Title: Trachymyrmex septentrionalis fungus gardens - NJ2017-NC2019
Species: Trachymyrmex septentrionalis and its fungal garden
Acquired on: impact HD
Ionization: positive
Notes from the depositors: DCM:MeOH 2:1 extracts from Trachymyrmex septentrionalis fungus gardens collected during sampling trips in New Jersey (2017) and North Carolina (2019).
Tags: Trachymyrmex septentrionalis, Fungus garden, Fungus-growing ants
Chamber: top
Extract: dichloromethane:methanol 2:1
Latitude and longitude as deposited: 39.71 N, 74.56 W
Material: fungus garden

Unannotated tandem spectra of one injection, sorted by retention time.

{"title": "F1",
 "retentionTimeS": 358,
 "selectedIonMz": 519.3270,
 "data": [[517.3499,21],[479.3456,9],[319.2146,11],[301.2020,11],[209.0624,16],[207.0807,39],[207.0463,29],[181.0659,10],[178.0759,16],[165.0677,10],[164.0543,12],[163.0515,100],[102.0273,10],[82.9788,14]]}

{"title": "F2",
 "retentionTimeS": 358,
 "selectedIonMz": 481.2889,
 "data": [[481.2880,100],[479.3102,15],[373.2289,2],[357.2216,2],[356.2175,15],[355.2163,40],[349.1901,2],[207.0818,10],[168.0452,7],[167.0476,3],[140.0471,5],[123.0527,3],[121.0749,3],[95.0555,2]]}

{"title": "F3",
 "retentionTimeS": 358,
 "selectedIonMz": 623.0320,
 "data": [[623.0322,100],[565.2425,12],[558.0161,30],[541.0099,8],[540.0038,96],[538.2560,16],[477.9859,36],[475.9907,18],[455.9827,18],[415.9665,12],[413.9707,15],[393.9653,21],[351.9503,8],[331.9444,12]]}

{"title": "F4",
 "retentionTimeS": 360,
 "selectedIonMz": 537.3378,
 "data": [[537.3375,100],[479.3277,3],[478.3185,21],[477.3138,52],[419.2976,4],[418.2948,30],[417.2914,100],[358.2707,5],[357.2679,21],[335.2855,7],[135.0927,2],[109.0739,3],[95.0560,4],[81.0385,3]]}

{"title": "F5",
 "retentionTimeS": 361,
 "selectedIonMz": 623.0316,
 "data": [[623.0316,100],[558.0148,31],[541.0079,8],[540.0040,85],[538.2549,7],[477.9851,36],[475.9896,22],[457.9785,5],[455.9814,17],[415.9651,14],[413.9718,11],[393.9637,19],[351.9525,8],[331.9453,8]]}

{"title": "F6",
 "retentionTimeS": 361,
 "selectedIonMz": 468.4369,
 "data": [[468.4367,52],[465.3309,3],[453.3289,3],[370.3521,4],[369.3474,28],[368.3446,100],[329.3132,4],[328.3112,14],[313.2892,2],[312.2859,14],[311.2835,63],[123.0915,5],[102.0633,15],[85.0340,3]]}

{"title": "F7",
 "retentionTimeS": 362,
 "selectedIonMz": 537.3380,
 "data": [[537.3370,100],[535.3544,3],[479.3219,4],[478.3188,13],[477.3148,49],[419.3000,5],[418.2951,29],[417.2923,89],[358.2706,4],[357.2686,15],[335.2852,5],[173.1089,3],[121.0759,3],[109.0740,4]]}

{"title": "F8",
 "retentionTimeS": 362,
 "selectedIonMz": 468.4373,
 "data": [[468.4367,55],[453.3307,6],[412.3748,3],[370.3518,4],[369.3470,29],[368.3448,100],[329.3139,4],[328.3113,18],[312.2869,15],[311.2838,63],[123.0907,4],[109.0739,3],[102.0630,15],[85.0342,4]]}

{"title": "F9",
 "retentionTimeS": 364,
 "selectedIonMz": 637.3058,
 "data": [[637.3057,26],[634.4676,3],[583.2478,7],[582.2451,34],[581.2419,100],[526.1824,13],[525.1778,38],[469.1122,8],[394.0824,5],[393.0794,33],[338.0189,4],[337.0150,29],[239.0309,5],[147.0938,7]]}

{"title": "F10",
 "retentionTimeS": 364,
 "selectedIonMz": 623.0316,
 "data": [[623.0317,100],[558.0143,28],[541.0073,12],[540.0041,92],[477.9857,36],[475.9902,21],[457.9798,7],[455.9824,19],[415.9684,12],[413.9707,13],[393.9638,21],[351.9517,7],[331.9438,11],[289.9302,6]]}

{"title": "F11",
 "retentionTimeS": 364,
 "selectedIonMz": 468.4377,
 "data": [[468.4373,51],[453.3336,5],[370.3506,4],[369.3475,29],[368.3451,100],[329.3127,4],[328.3117,20],[312.2867,16],[311.2836,70],[123.0911,4],[109.0740,4],[102.0633,9],[95.0569,4],[85.0331,3]]}

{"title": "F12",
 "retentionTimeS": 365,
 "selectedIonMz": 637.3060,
 "data": [[637.3063,29],[583.2474,6],[582.2455,35],[581.2418,100],[526.1809,13],[525.1777,45],[469.1138,9],[394.0837,7],[393.0799,39],[338.0176,5],[337.0143,37],[295.0979,2],[239.0310,6],[147.0941,8]]}

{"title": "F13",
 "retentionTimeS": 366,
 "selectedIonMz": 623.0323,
 "data": [[623.0314,100],[558.0153,30],[541.0060,10],[540.0036,82],[477.9847,32],[475.9891,18],[457.9781,5],[455.9823,15],[415.9664,11],[413.9714,10],[393.9641,19],[351.9514,6],[331.9435,11],[289.9322,5]]}

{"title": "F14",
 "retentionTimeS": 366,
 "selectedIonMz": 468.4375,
 "data": [[468.4363,48],[370.3493,4],[369.3479,35],[368.3448,100],[328.3116,19],[312.2872,13],[311.2834,68],[154.1004,4],[151.0887,3],[123.0923,3],[109.0749,4],[102.0623,14],[85.0338,3],[81.0382,4]]}

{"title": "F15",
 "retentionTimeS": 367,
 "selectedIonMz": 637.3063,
 "data": [[637.3051,27],[583.2475,7],[582.2446,34],[581.2417,100],[526.1813,11],[525.1772,42],[469.1125,9],[394.0820,6],[393.0795,39],[338.0174,4],[337.0141,37],[295.0981,3],[239.0312,5],[147.0935,9]]}

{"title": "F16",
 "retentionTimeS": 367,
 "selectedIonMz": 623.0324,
 "data": [[623.0312,100],[621.3098,11],[558.0142,28],[541.0058,9],[540.0038,88],[477.9846,34],[475.9897,20],[455.9832,14],[415.9673,10],[413.9706,13],[393.9623,18],[351.9515,7],[331.9430,12],[289.9315,6]]}

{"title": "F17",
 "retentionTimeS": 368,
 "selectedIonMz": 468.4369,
 "data": [[468.4356,43],[369.3477,29],[368.3446,100],[329.3157,4],[328.3116,14],[312.2867,15],[311.2835,65],[277.2033,7],[154.1007,6],[147.0937,4],[123.0915,8],[121.0743,5],[109.0732,8],[102.0630,9]]}

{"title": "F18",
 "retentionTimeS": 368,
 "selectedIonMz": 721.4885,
 "data": [[721.4937,97],[719.4736,100],[718.4933,21],[592.3528,15],[591.3490,60],[577.3687,32],[562.3788,15],[561.3732,40],[559.3595,20],[547.3600,15],[479.2603,19],[447.2289,47],[423.2307,29],[184.0531,17]]}

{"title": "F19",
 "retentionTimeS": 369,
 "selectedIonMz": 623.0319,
 "data": [[623.0322,100],[621.3077,10],[591.2601,6],[558.0148,28],[541.0052,10],[540.0035,83],[477.9858,33],[475.9904,20],[455.9831,16],[415.9671,11],[413.9703,13],[393.9627,19],[351.9516,8],[331.9424,9]]}

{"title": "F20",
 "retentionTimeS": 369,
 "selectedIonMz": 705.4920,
 "data": [[705.4905,71],[703.4748,54],[687.4811,11],[685.4673,10],[616.3904,11],[615.3858,24],[575.3548,20],[562.3784,17],[561.3730,57],[463.2628,12],[449.2816,11],[335.2106,10],[260.1721,19],[184.0535,100]]}

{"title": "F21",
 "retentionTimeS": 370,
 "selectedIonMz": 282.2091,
 "data": [[282.2095,100],[243.1086,1],[212.1223,1],[211.1178,11],[210.1107,10],[201.0597,2],[170.0730,2],[135.0754,8],[134.0718,90],[116.0797,1],[106.0367,1]]}

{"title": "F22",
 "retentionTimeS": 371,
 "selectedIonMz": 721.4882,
 "data": [[721.4924,48],[719.4894,100],[718.4954,23],[685.4706,14],[592.3535,18],[591.3487,40],[589.3359,12],[577.3700,21],[560.3620,15],[559.3602,40],[479.2563,18],[447.2306,42],[319.2139,13],[184.0533,13]]}

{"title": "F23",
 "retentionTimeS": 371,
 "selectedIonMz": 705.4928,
 "data": [[705.4915,56],[703.4740,56],[685.4663,14],[616.3883,13],[615.3873,33],[576.3572,22],[575.3552,61],[562.3774,14],[561.3744,31],[559.3604,17],[463.2655,15],[335.2107,13],[260.1730,26],[184.0533,100]]}

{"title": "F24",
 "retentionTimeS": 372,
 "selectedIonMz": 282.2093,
 "data": [[282.2089,100],[224.1254,1],[212.1207,2],[211.1175,16],[210.1106,14],[201.0607,2],[170.0771,3],[135.0759,9],[134.0717,88],[106.0371,2]]}

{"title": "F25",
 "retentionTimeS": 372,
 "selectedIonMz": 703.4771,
 "data": [[703.4768,92],[701.4641,40],[685.4633,14],[615.3875,29],[576.3583,27],[575.3542,76],[573.3400,12],[561.3738,18],[560.3617,14],[559.3588,53],[463.2614,12],[319.2139,12],[260.1738,19],[184.0539,100]]}

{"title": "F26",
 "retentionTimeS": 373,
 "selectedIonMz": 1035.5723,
 "data": [[1035.5717,100],[1004.5797,15],[1003.5789,40],[1002.5739,68],[971.5825,11],[970.5782,27],[969.5746,34],[937.5834,13],[694.3693,14],[593.2742,14],[561.2668,15],[489.2067,18],[260.1587,17],[259.1566,33]]}

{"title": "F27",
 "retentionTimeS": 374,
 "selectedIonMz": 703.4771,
 "data": [[703.4769,100],[701.4613,43],[685.4639,12],[615.3870,16],[576.3582,27],[575.3536,70],[573.3375,27],[560.3621,23],[559.3597,70],[461.2480,14],[447.2671,11],[319.2133,15],[260.1746,18],[184.0536,100]]}

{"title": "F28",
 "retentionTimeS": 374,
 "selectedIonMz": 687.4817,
 "data": [[687.4814,100],[685.4650,40],[576.3983,3],[575.3901,9],[562.3792,6],[561.3759,15],[391.2385,7],[389.2250,3],[335.2101,9],[333.1952,3],[319.2133,4],[317.1946,4],[259.1540,5],[207.0836,4]]}

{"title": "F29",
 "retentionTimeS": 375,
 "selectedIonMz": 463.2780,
 "data": [[463.2773,100],[461.3576,1],[373.2250,2],[357.2215,1],[356.2194,9],[355.2160,39],[149.1103,1],[147.0932,1],[135.0916,2],[131.0222,1],[123.0919,1],[109.0743,1],[107.0576,2],[95.0567,1]]}

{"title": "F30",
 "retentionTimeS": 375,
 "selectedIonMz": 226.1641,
 "data": [[173.1147,21],[147.0935,11],[131.0609,43],[121.0758,19],[109.0736,28],[107.0569,25],[105.0426,21],[97.0343,22],[95.0563,100],[93.0405,38],[91.0244,21],[81.0389,60],[79.0229,44],[67.0220,9]]}

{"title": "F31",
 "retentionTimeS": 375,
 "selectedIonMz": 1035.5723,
 "data": [[1035.5703,100],[1004.5799,12],[1003.5731,42],[1002.5726,69],[971.5836,17],[970.5735,31],[969.5802,38],[694.3676,17],[593.2741,15],[562.2671,12],[561.2657,22],[489.2044,14],[260.1586,15],[259.1571,26]]}

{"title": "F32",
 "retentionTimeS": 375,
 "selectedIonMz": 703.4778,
 "data": [[703.4777,62],[701.4612,33],[603.3854,11],[576.3600,15],[575.3530,50],[574.3428,13],[573.3407,40],[560.3645,16],[559.3590,34],[463.2630,15],[447.2321,11],[391.2394,9],[323.1352,10],[184.0536,100]]}

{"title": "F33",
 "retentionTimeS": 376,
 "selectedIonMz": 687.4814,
 "data": [[687.4813,100],[685.4666,59],[575.3934,7],[562.3790,4],[561.3743,10],[559.3610,3],[391.2390,9],[389.2242,4],[375.2419,3],[335.2103,9],[333.1925,3],[331.1800,4],[319.2144,5],[317.1962,2]]}

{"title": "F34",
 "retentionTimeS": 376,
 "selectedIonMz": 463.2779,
 "data": [[463.2772,100],[461.3179,2],[427.3489,1],[373.2248,2],[356.2184,9],[355.2158,39],[161.1109,1],[159.0945,1],[149.1115,1],[135.0930,2],[131.0221,1],[109.0738,1],[107.0569,1],[95.0558,2]]}

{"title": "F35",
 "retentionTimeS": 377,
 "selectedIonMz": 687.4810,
 "data": [[687.4816,100],[685.4652,82],[575.3928,4],[573.3743,3],[561.3717,10],[559.3587,6],[392.2411,3],[391.2379,9],[375.2446,3],[335.2107,8],[333.1937,4],[319.2160,5],[317.1956,3],[184.0541,4]]}

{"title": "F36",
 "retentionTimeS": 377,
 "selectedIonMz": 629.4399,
 "data": [[629.4370,100],[627.4230,15],[351.2080,5],[337.2254,8],[336.2141,16],[335.2104,85],[333.1920,10],[331.1805,6],[330.2939,5],[319.2144,27],[318.2050,4],[317.1986,16],[279.2195,4],[207.0814,4]]}

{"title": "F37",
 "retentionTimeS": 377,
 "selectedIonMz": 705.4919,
 "data": [[705.4907,57],[703.4770,37],[702.4643,13],[687.4825,11],[603.3853,15],[576.3569,21],[575.3546,56],[573.3373,16],[547.3577,11],[463.2623,19],[391.2411,12],[335.2082,14],[260.1731,12],[184.0539,100]]}

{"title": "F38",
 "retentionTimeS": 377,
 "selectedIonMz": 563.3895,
 "data": [[563.3965,4],[561.4031,5],[503.2409,6],[337.2253,5],[267.1430,14],[251.1099,22],[249.1303,13],[249.0956,8],[217.0686,5],[208.1214,11],[207.1179,100],[207.0815,22],[165.0674,21],[124.0222,5]]}

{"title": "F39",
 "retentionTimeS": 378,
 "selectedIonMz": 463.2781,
 "data": [[463.2788,100],[461.3515,2],[460.3449,2],[373.2280,3],[357.2211,2],[356.2185,11],[355.2164,43],[333.1948,3],[168.0455,3],[149.0715,3],[147.0942,2],[140.0457,2],[131.0219,2],[97.0720,2]]}

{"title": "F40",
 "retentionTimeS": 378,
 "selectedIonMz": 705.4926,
 "data": [[705.4905,80],[703.4762,33],[702.4678,12],[687.4796,14],[603.3878,15],[576.3589,31],[575.3545,74],[547.3600,15],[533.3419,10],[463.2627,30],[391.2393,18],[335.2103,18],[323.1360,11],[184.0542,100]]}

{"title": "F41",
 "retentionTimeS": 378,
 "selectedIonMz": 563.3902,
 "data": [[563.3877,5],[561.4156,6],[537.2487,8],[521.2496,13],[504.2423,6],[503.2403,17],[267.1422,12],[251.1106,29],[249.1311,12],[249.0951,5],[208.1221,16],[207.1180,100],[207.0821,25],[165.0672,28]]}

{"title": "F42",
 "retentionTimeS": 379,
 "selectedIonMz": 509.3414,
 "data": [[507.3642,18],[507.3189,10],[506.3497,6],[411.3583,19],[337.2634,7],[283.2512,21],[256.2500,22],[229.1249,12],[208.0836,15],[207.0811,100],[123.0923,7],[109.0746,14],[95.0567,11],[81.0384,13]]}

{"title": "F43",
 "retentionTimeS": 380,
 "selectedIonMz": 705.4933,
 "data": [[705.4935,75],[703.4791,19],[687.4808,15],[577.3649,11],[576.3588,31],[575.3546,100],[464.2649,9],[463.2625,28],[433.2519,8],[391.2405,16],[379.1647,9],[335.2102,24],[323.1365,10],[184.0542,63]]}

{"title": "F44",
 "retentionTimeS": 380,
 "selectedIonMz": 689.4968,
 "data": [[689.4976,100],[687.4822,30],[686.4686,13],[574.3811,1],[561.3682,1],[560.3608,3],[392.2423,2],[391.2401,9],[377.2623,2],[336.2131,2],[335.2100,11],[321.2264,1],[319.2155,1],[184.0525,2]]}

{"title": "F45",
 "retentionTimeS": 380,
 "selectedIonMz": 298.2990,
 "data": [[298.2991,100],[296.2264,2],[257.2506,3],[256.2498,23],[158.1322,1],[144.1145,1],[130.0969,3],[116.0805,3],[114.0653,1],[109.0761,1],[102.0630,3],[95.0578,1],[88.0456,3],[71.0193,1]]}

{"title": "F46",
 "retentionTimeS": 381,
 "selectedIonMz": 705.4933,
 "data": [[705.4933,49],[703.4757,16],[688.4869,6],[687.4819,12],[577.3619,11],[576.3577,38],[575.3546,100],[533.3419,7],[464.2667,7],[463.2626,19],[391.2395,12],[379.1664,9],[335.2115,17],[184.0535,43]]}

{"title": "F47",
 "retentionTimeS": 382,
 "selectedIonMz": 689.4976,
 "data": [[689.4971,100],[687.4812,20],[686.4691,3],[560.3633,1],[559.3505,1],[549.3775,1],[392.2414,1],[391.2395,7],[377.2572,1],[337.2629,1],[336.2134,2],[335.2101,10],[319.2142,1],[184.0534,1]]}

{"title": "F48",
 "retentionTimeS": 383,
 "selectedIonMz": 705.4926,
 "data": [[705.4914,44],[703.4755,21],[687.4803,10],[605.4014,9],[577.3648,13],[576.3574,37],[575.3541,100],[563.3563,5],[561.3759,6],[547.3586,7],[463.2614,11],[391.2367,9],[335.2095,12],[184.0540,43]]}

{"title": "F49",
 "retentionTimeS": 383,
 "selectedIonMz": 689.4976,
 "data": [[689.4969,100],[687.4807,41],[686.4630,3],[575.3905,1],[549.3739,1],[392.2386,2],[391.2373,7],[375.2457,2],[336.2133,1],[335.2097,10],[321.2276,1],[319.2135,3],[184.0533,2],[119.0582,1]]}

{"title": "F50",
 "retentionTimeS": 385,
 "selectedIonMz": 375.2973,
 "data": [[375.2965,100],[251.1632,48],[250.1556,87],[249.1493,65],[235.1323,50],[234.1245,19],[223.1307,28],[221.1165,13],[211.1315,14],[209.1139,22],[208.1071,13],[207.0999,14],[195.1010,20],[157.0791,40]]}

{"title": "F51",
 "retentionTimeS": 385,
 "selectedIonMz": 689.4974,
 "data": [[689.4962,54],[687.4814,100],[686.4714,3],[669.4681,1],[600.3950,2],[599.3888,4],[559.3574,1],[447.2676,2],[392.2443,2],[391.2390,8],[375.2445,3],[336.2128,2],[335.2090,7],[319.2147,6]]}

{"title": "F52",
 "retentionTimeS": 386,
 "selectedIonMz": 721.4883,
 "data": [[721.4916,60],[719.4980,68],[718.5012,23],[605.4026,22],[591.3462,37],[589.3347,55],[549.3724,33],[491.2578,100],[449.2823,26],[435.2314,50],[295.1399,27],[251.1103,28],[211.0402,23],[184.0537,25]]}

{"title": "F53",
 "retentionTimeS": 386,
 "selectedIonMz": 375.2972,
 "data": [[375.2968,100],[251.1644,34],[250.1558,77],[249.1487,82],[236.1377,19],[235.1326,52],[223.1323,23],[222.1229,13],[221.1154,21],[211.1313,15],[209.1139,28],[197.1140,15],[195.0982,28],[157.0793,38]]}

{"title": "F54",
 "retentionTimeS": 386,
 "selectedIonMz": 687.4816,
 "data": [[687.4813,100],[685.4664,7],[669.4739,1],[600.3984,1],[599.3888,4],[559.3556,2],[547.3596,1],[447.2667,1],[392.2396,2],[391.2393,5],[375.2449,4],[335.2100,5],[331.1784,1],[319.2131,5]]}

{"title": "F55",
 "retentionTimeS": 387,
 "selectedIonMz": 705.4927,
 "data": [[705.4921,36],[703.4763,62],[702.4650,13],[606.4043,27],[605.4019,57],[577.3676,17],[575.3558,17],[573.3400,12],[559.3588,13],[550.3777,17],[549.3733,37],[542.4382,27],[531.3655,11],[184.0538,100]]}

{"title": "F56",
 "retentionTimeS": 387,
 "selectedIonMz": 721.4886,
 "data": [[721.4877,48],[719.4995,71],[591.3467,30],[589.3356,33],[565.3675,30],[550.3760,27],[549.3737,89],[492.2630,31],[491.2570,100],[435.2299,73],[323.1354,30],[295.1383,27],[267.1070,28],[259.1547,44]]}

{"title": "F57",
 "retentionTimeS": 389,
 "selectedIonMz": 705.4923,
 "data": [[705.4907,28],[703.4741,49],[702.4682,15],[606.4013,15],[605.4020,39],[604.3922,15],[603.3858,31],[577.3699,18],[575.3502,14],[573.3399,16],[550.3779,26],[549.3732,62],[319.2121,11],[184.0538,100]]}

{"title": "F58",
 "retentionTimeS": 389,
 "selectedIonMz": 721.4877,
 "data": [[721.4820,33],[719.4948,56],[603.3860,19],[591.3481,33],[550.3783,36],[549.3746,75],[547.3568,36],[491.2579,54],[453.2401,23],[436.2293,28],[435.2295,100],[295.1403,54],[259.1561,40],[184.0532,23]]}

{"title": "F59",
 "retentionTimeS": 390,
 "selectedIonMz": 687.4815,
 "data": [[687.4816,100],[685.4659,22],[684.4503,5],[597.3770,5],[559.3594,4],[391.2397,4],[375.2449,4],[335.2086,2],[331.1793,5],[319.2137,8],[317.1989,4],[282.2685,4],[184.0539,5],[109.0726,3]]}

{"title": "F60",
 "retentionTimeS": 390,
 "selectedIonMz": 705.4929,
 "data": [[705.4903,29],[703.4755,36],[702.4619,18],[605.4008,20],[604.3903,18],[603.3873,52],[577.3705,20],[573.3398,14],[550.3796,21],[549.3719,51],[547.3591,20],[542.4361,10],[319.2162,15],[184.0541,100]]}

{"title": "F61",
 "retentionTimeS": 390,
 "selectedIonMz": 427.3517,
 "data": [[427.3524,100],[425.3445,15],[273.2065,16],[177.1430,30],[175.1281,23],[161.1120,16],[149.1079,20],[147.0953,18],[145.0790,21],[137.1100,18],[135.0929,32],[121.0754,26],[109.0740,29],[95.0556,17]]}

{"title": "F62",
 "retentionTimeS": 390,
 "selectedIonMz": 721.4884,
 "data": [[721.4955,42],[719.5082,67],[718.4993,33],[603.3912,21],[591.3525,19],[550.3788,24],[549.3743,87],[547.3568,45],[453.2415,18],[447.2684,20],[435.2302,81],[295.1399,100],[259.1549,22],[184.0548,30]]}

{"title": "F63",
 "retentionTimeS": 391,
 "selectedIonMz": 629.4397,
 "data": [[629.4346,100],[543.3631,21],[542.3528,20],[541.3486,39],[502.3163,17],[501.3130,66],[335.2084,41],[333.1924,58],[319.2122,34],[317.1985,56],[277.2014,25],[273.1690,20],[221.0988,31],[207.0820,46]]}

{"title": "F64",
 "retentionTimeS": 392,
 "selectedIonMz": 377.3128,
 "data": [[377.3120,54],[253.1800,10],[252.1718,14],[251.1649,8],[199.1283,6],[171.0961,11],[160.0986,8],[159.0954,48],[158.0845,11],[157.0788,100],[149.1091,6],[142.0544,8],[107.0585,10],[95.0565,7]]}

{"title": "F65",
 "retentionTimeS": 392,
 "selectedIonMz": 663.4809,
 "data": [[663.4786,63],[661.4670,90],[534.3436,24],[533.3409,56],[502.4953,25],[349.2304,33],[337.2273,30],[295.1398,29],[293.1977,23],[277.2042,25],[221.0991,22],[207.0813,100],[195.0804,75],[95.0564,22]]}

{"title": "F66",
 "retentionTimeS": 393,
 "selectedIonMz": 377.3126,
 "data": [[377.3125,58],[252.1720,12],[251.1644,15],[211.1323,9],[197.1155,17],[183.0970,13],[171.0963,13],[159.0955,42],[158.0823,14],[157.0791,100],[149.1095,11],[142.0532,10],[121.0758,9],[81.0384,8]]}

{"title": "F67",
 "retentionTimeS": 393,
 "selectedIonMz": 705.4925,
 "data": [[705.4919,25],[703.4792,37],[702.4993,22],[617.4004,52],[603.3859,36],[577.3713,38],[576.3563,16],[575.3552,33],[548.3626,27],[547.3559,68],[463.2625,36],[319.2137,20],[211.0409,22],[184.0536,100]]}

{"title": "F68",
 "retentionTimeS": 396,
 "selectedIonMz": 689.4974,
 "data": [[689.4984,100],[687.4776,28],[686.4652,12],[672.4893,12],[671.4861,19],[602.4101,14],[601.4066,33],[561.3725,15],[560.3632,16],[559.3583,51],[449.2839,11],[447.2670,14],[391.2356,12],[319.2138,13]]}

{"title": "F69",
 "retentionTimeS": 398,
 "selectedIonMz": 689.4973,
 "data": [[689.4979,100],[687.4799,40],[686.4637,11],[671.4858,21],[601.4064,29],[599.3917,12],[562.3764,11],[561.3754,36],[560.3630,29],[559.3597,91],[447.2654,13],[391.2394,12],[375.2426,11],[319.2151,16]]}

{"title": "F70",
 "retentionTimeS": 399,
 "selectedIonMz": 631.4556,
 "data": [[631.4537,52],[613.4465,15],[502.3192,33],[501.3157,100],[389.2222,18],[333.1939,15],[319.2147,23],[318.2007,12],[317.1983,66],[305.1236,19],[261.1314,15],[233.0992,25],[221.0982,27],[207.0813,45]]}

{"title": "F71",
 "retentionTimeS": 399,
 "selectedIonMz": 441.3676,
 "data": [[441.3666,69],[439.3518,100],[301.2052,5],[287.2246,14],[233.1736,8],[191.1615,6],[189.1445,6],[163.0909,5],[149.1093,5],[149.0727,10],[137.1087,6],[135.0927,7],[123.0912,5],[121.0749,6]]}

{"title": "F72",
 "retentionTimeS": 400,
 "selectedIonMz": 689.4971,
 "data": [[689.4958,100],[687.4803,73],[686.4673,12],[669.4706,20],[600.3954,17],[599.3922,44],[561.3743,31],[560.3641,27],[559.3597,78],[557.3427,31],[447.2650,15],[375.2421,15],[319.2119,20],[317.1982,13]]}

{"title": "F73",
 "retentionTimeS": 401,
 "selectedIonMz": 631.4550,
 "data": [[631.4540,33],[613.4453,11],[502.3189,34],[501.3151,100],[389.2229,11],[335.2097,8],[333.1930,11],[319.2134,16],[318.2020,9],[317.1990,45],[305.1252,13],[261.1321,11],[233.0990,9],[207.0815,30]]}

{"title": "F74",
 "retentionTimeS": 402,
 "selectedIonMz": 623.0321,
 "data": [[623.0312,100],[558.0151,28],[541.0072,8],[540.0037,89],[477.9854,36],[475.9890,17],[457.9797,5],[455.9821,18],[415.9666,13],[413.9708,11],[393.9645,18],[351.9510,7],[331.9451,10],[289.9321,7]]}

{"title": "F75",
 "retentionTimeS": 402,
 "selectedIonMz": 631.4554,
 "data": [[631.4547,28],[613.4747,8],[613.4519,8],[505.3466,7],[503.3272,17],[502.3191,32],[501.3153,100],[389.2216,10],[333.1940,8],[319.2141,25],[317.1979,33],[305.1245,14],[261.1321,8],[207.0813,23]]}

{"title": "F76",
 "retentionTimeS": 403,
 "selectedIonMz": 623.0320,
 "data": [[623.0312,100],[558.0162,25],[541.0068,10],[540.0034,84],[477.9858,31],[475.9903,18],[457.9796,6],[455.9837,17],[415.9668,12],[413.9702,11],[393.9637,18],[351.9512,7],[331.9443,9],[289.9310,6]]}

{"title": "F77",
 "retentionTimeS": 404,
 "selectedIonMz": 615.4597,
 "data": [[615.4601,100],[613.4438,58],[599.4604,2],[598.4518,5],[597.4490,11],[335.2104,3],[322.2328,7],[321.2297,28],[320.2180,11],[319.2144,60],[318.2024,9],[317.1981,35],[303.2184,3],[263.1488,2]]}

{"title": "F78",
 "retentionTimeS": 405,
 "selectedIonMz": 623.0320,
 "data": [[623.0313,100],[558.0151,27],[541.0099,9],[540.0042,82],[477.9856,31],[475.9908,18],[457.9808,5],[455.9828,16],[415.9659,10],[413.9702,13],[393.9633,17],[351.9527,6],[331.9451,9],[289.9310,6]]}

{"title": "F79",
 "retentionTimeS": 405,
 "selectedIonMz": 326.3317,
 "data": [[326.3316,100],[324.3172,2],[285.2861,3],[284.2831,20],[172.1477,1],[158.1316,1],[144.1148,2],[135.0972,1],[130.0982,2],[116.0807,1],[102.0624,2],[95.0575,1],[88.0445,2]]}

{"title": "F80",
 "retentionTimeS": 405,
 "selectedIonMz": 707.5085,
 "data": [[707.5081,60],[704.5168,39],[578.3738,34],[577.3703,100],[559.3594,33],[504.3749,20],[447.2308,38],[435.2618,14],[435.2325,15],[424.2324,17],[423.2298,52],[335.1380,14],[322.1291,14],[311.1349,15]]}

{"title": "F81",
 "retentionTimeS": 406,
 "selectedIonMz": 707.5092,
 "data": [[707.5078,46],[705.5197,12],[704.5152,35],[578.3734,39],[577.3704,100],[560.3636,14],[559.3597,41],[504.3751,11],[448.2339,17],[447.2313,69],[435.2318,18],[423.2305,34],[335.1383,13],[207.0821,10]]}

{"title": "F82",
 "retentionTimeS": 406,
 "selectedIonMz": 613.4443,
 "data": [[613.4437,100],[599.4941,2],[599.4626,2],[597.4485,4],[513.3562,2],[335.2101,4],[322.2327,2],[321.2283,9],[320.2183,21],[319.2143,100],[318.2021,4],[317.1989,23],[279.2192,3],[95.0564,2]]}

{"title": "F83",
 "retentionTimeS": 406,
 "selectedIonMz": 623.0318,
 "data": [[623.0312,100],[558.0146,29],[541.0059,9],[540.0033,87],[477.9853,34],[475.9897,18],[457.9792,5],[455.9831,19],[415.9656,13],[413.9708,15],[393.9635,19],[351.9521,7],[331.9443,10],[289.9323,6]]}

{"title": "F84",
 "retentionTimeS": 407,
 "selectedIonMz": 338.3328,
 "data": [[338.3340,89],[321.3044,52],[149.1096,60],[135.0925,84],[121.0754,92],[114.0644,57],[111.0534,55],[109.0740,54],[107.0579,54],[100.0475,59],[97.0720,100],[95.0562,71],[93.0404,65],[83.0546,91]]}

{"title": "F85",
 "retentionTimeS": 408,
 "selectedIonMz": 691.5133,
 "data": [[691.5125,50],[689.4976,13],[674.5083,7],[673.5009,15],[563.3808,7],[562.3776,33],[561.3746,100],[549.3760,8],[519.3625,7],[449.2824,15],[436.2737,7],[377.2606,6],[321.2303,6],[211.0402,8]]}

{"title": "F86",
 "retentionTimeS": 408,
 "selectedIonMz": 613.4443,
 "data": [[613.4434,94],[599.5017,6],[599.4645,4],[525.4647,2],[519.4070,2],[505.4225,3],[335.2100,5],[321.2264,4],[320.2172,19],[319.2143,100],[317.1980,14],[279.2196,5],[135.0919,2],[81.0387,2]]}

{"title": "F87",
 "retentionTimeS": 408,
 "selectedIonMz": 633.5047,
 "data": [[633.5014,41],[615.4950,19],[504.3367,33],[503.3315,100],[491.3693,46],[337.2625,21],[335.2094,19],[319.2138,38],[277.2022,16],[263.2227,17],[237.0941,75],[207.0811,17],[109.0737,39],[95.0557,20]]}

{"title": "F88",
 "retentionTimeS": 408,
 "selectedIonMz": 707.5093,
 "data": [[707.5095,26],[705.5162,15],[704.5146,32],[579.3766,10],[578.3735,34],[577.3705,79],[560.3611,14],[559.3593,32],[448.2324,27],[447.2309,100],[435.2303,9],[423.2291,8],[377.1874,6],[184.0529,14]]}

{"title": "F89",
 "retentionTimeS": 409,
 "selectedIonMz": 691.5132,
 "data": [[691.5126,39],[689.4985,23],[673.5043,12],[671.4869,7],[563.3821,7],[562.3779,35],[561.3743,100],[560.3632,9],[559.3589,26],[549.3746,6],[449.2815,11],[447.2670,12],[319.2140,8],[211.0401,10]]}

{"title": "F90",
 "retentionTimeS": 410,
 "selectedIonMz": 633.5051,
 "data": [[633.5035,25],[615.4977,20],[504.3336,29],[503.3309,100],[491.3690,17],[337.2643,26],[335.2093,16],[319.2137,24],[263.1110,20],[237.0941,78],[207.0815,34],[177.0350,15],[109.0737,22],[95.0567,16]]}

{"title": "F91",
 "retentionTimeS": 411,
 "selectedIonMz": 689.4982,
 "data": [[689.4984,56],[671.4874,15],[562.3787,26],[561.3744,84],[560.3624,37],[559.3588,100],[547.3600,9],[518.3529,9],[517.3466,9],[447.2672,22],[434.2596,8],[375.2420,10],[319.2140,20],[267.1061,9]]}
